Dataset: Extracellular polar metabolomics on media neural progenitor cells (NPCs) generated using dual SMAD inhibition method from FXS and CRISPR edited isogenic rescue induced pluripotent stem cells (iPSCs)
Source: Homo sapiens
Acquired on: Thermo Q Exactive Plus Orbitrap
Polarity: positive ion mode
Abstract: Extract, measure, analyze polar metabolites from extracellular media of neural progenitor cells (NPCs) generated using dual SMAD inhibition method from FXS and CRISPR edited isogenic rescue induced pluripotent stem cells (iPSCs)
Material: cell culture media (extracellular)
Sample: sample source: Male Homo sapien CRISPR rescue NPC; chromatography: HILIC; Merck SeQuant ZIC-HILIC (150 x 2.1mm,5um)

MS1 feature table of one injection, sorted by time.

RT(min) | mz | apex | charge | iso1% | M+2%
9.26 | 88.079 | 1.1e5 | - | - | -
9.26 | 306.976 | 1.1e5 | - | - | -
9.26 | 165.113 | 1.0e5 | - | - | -
9.26 | 143.118 | 9.1e4 | - | - | -
9.26 | 147.149 | 7.5e4 | - | - | -
9.26 | 87.056 | 7.0e4 | - | - | -
9.26 | 215.102 | 6.1e4 | - | - | -
9.26 | 190.134 | 5.5e4 | - | - | -
9.26 | 132.077 | 5.3e4 | - | - | -
9.26 | 122.086 | 4.7e4 | - | - | -
9.26 | 180.157 | 4.6e4 | - | - | -
9.29 | 250.093 | 4.8e5 | 1 | 13 | -
9.29 | 176.118 | 4.0e5 | - | - | -
9.29 | 164.118 | 2.8e5 | - | - | -
9.29 | 98.072 | 2.0e5 | - | - | -
9.29 | 304.027 | 1.7e5 | - | - | -
9.29 | 320.004 | 1.7e5 | - | - | -
9.29 | 204.179 | 1.4e5 | - | - | -
9.29 | 118.082 | 1.2e5 | - | - | -
9.29 | 174.102 | 1.2e5 | - | - | -
9.29 | 118.090 | 1.1e5 | - | - | -
9.29 | 278.986 | 1.1e5 | - | - | -
9.29 | 238.176 | 8.6e4 | - | - | -
9.29 | 71.061 | 7.8e4 | - | - | -
9.29 | 319.008 | 7.5e4 | - | - | -
9.29 | 214.126 | 6.8e4 | - | - | -
9.29 | 242.029 | 6.2e4 | - | - | -
9.29 | 326.009 | 5.9e4 | - | - | -
9.29 | 341.986 | 5.7e4 | - | - | -
9.29 | 223.107 | 4.9e4 | - | - | -
9.31 | 285.020 | 2.1e5 | - | - | -
9.31 | 151.983 | 1.1e5 | - | - | -
9.31 | 89.072 | 8.2e4 | - | - | -
9.31 | 200.139 | 6.7e4 | - | - | -
9.31 | 178.097 | 5.3e4 | - | - | -
9.31 | 304.186 | 4.5e4 | - | - | -
9.34 | 284.995 | 3.4e5 | - | - | -
9.34 | 112.095 | 8.1e4 | - | - | -
9.34 | 126.091 | 7.2e4 | - | - | -
9.34 | 167.093 | 6.6e4 | - | - | -
9.34 | 213.171 | 6.3e4 | - | - | -
9.34 | 252.048 | 5.7e4 | - | - | -
9.34 | 251.054 | 5.5e4 | - | - | -
9.34 | 122.006 | 4.9e4 | - | - | -
9.34 | 148.144 | 4.8e4 | - | - | -
9.34 | 215.158 | 4.2e4 | - | - | -
9.34 | 204.113 | 4.2e4 | - | - | -
9.36 | 203.154 | 1.6e5 | - | - | -
9.36 | 118.082 | 1.3e5 | - | - | -
9.36 | 112.112 | 1.1e5 | - | - | -
9.36 | 239.248 | 5.8e4 | - | - | -
9.36 | 190.155 | 4.9e4 | - | - | -
9.38 | 145.170 | 5.6e4 | - | - | -
9.38 | 116.126 | 4.3e4 | - | - | -
9.41 | 331.147 | 5.1e5 | 1 | 16 | -
9.41 | 128.143 | 4.9e4 | - | - | -
9.43 | 291.155 | 2.8e5 | - | - | -
9.43 | 142.105 | 7.8e4 | - | - | -
9.43 | 114.128 | 5.8e4 | - | - | -
9.43 | 130.134 | 5.2e4 | - | - | -
9.43 | 127.050 | 4.2e4 | - | - | -
9.46 | 163.133 | 5.8e4 | - | - | -
9.46 | 82.066 | 5.5e4 | - | - | -
9.46 | 201.160 | 4.7e4 | - | - | -
9.46 | 310.114 | 4.5e4 | - | - | -
9.48 | 150.091 | 5.6e4 | - | - | -
9.50 | 88.079 | 1.1e5 | - | - | -
9.50 | 116.090 | 6.7e4 | - | - | -
9.50 | 207.112 | 6.3e4 | - | - | -
9.50 | 96.958 | 5.7e4 | - | - | -
9.50 | 142.050 | 5.2e4 | - | - | -
9.50 | 278.994 | 4.3e4 | - | - | -
9.53 | 273.253 | 7.4e4 | - | - | -
9.53 | 118.092 | 6.4e4 | - | - | -
9.53 | 156.138 | 4.5e4 | - | - | -
9.55 | 332.330 | 5.6e4 | - | - | -
9.55 | 133.101 | 5.5e4 | - | - | -
9.55 | 132.077 | 3.9e4 | - | - | -
9.55 | 108.081 | 3.8e4 | - | - | -
9.58 | 326.228 | 7.4e4 | - | - | -
9.58 | 192.102 | 5.7e4 | - | - | -
9.58 | 172.144 | 4.7e4 | - | - | -
9.60 | 90.055 | 3.9e5 | - | - | -
9.60 | 282.202 | 6.8e4 | - | - | -
9.60 | 215.102 | 6.1e4 | - | - | -
9.60 | 214.099 | 5.8e4 | - | - | -
9.60 | 176.139 | 5.6e4 | - | - | -
9.60 | 178.072 | 4.2e4 | - | - | -
9.62 | 91.054 | 1.1e5 | - | - | -
9.62 | 452.880 | 8.3e4 | - | - | -
9.62 | 137.984 | 7.7e4 | - | - | -
9.62 | 163.144 | 5.8e4 | - | - | -
9.65 | 106.099 | 1.3e5 | - | - | -
9.65 | 155.129 | 8.1e4 | - | - | -
9.65 | 375.937 | 6.9e4 | - | - | -
9.65 | 243.032 | 5.5e4 | - | - | -
9.65 | 137.082 | 3.9e4 | - | - | -
9.67 | 403.083 | 1.5e5 | - | - | -
9.67 | 244.066 | 1.1e5 | - | - | -
9.67 | 127.058 | 7.7e4 | - | - | -
